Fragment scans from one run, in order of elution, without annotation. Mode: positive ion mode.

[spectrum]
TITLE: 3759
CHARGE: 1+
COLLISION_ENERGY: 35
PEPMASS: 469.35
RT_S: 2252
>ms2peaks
333.14 591;
341.21 313;
357.20 353;
383.80 258;
400.34 268;
401.04 904;
420.77 566;
423.06 702;
425.07 602;
426.71 288;
439.17 239;
451.21 640;
459.70 999;
460.98 359

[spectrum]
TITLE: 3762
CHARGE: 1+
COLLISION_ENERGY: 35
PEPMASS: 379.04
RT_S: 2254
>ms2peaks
309.99 300;
310.96 999

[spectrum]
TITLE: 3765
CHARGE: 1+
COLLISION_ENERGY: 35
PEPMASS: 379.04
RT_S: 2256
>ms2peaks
309.98 310;
310.99 999

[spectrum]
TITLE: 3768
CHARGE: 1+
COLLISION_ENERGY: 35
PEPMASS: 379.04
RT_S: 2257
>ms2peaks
309.94 303;
310.95 999

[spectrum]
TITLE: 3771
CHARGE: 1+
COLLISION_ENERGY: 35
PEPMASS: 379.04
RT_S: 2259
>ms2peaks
310.02 308;
310.99 999

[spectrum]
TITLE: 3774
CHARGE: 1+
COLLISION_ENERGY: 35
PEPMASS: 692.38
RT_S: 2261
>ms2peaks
267.31 134;
285.23 47;
429.20 48;
433.22 58;
441.41 124;
459.28 999;
477.28 770;
495.21 366;
567.38 41;
573.21 54;
585.27 92;
603.32 219;
621.38 391;
639.18 619

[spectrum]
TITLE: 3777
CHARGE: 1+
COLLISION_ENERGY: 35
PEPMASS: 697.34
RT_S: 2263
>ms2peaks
469.24 999

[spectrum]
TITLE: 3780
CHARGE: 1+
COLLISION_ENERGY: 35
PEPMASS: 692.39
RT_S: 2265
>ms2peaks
267.15 108;
367.34 54;
433.35 47;
441.35 98;
459.29 999;
477.27 868;
495.19 411;
530.09 37;
573.39 56;
585.31 62;
603.30 178;
621.30 295;
639.34 588;
656.79 63

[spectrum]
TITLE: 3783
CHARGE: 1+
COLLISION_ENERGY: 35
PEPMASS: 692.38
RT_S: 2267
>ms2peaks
267.22 114;
429.39 84;
433.35 52;
441.31 136;
459.29 999;
477.34 924;
495.43 381;
573.31 53;
585.39 105;
603.37 233;
621.26 315;
639.23 784;
646.25 51;
656.96 42

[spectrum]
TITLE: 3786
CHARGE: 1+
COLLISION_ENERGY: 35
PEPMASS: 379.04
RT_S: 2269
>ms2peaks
310.00 289;
311.00 999

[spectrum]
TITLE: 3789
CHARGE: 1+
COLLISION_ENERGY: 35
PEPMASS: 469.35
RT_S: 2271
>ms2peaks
275.24 254;
307.20 115;
333.05 283;
371.45 128;
382.85 197;
400.91 601;
409.38 154;
423.13 999;
424.68 158;
437.31 197;
449.16 129;
451.35 180;
452.13 155;
460.46 221

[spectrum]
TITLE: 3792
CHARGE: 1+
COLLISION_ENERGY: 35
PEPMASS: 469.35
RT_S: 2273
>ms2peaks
166.22 104;
307.14 174;
332.86 182;
369.74 134;
385.06 101;
400.94 999;
412.30 141;
423.22 478;
427.71 107;
433.43 109;
436.18 127;
437.22 250;
451.27 712;
459.94 181

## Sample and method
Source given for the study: Jatropha curcas
Mass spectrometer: LTQ-FT (Thermo Fisher Scientific)
This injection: isolate: KDRI2022_MSR1_SSP003; organism: Jatropha curcas; tissue: leaf
Study: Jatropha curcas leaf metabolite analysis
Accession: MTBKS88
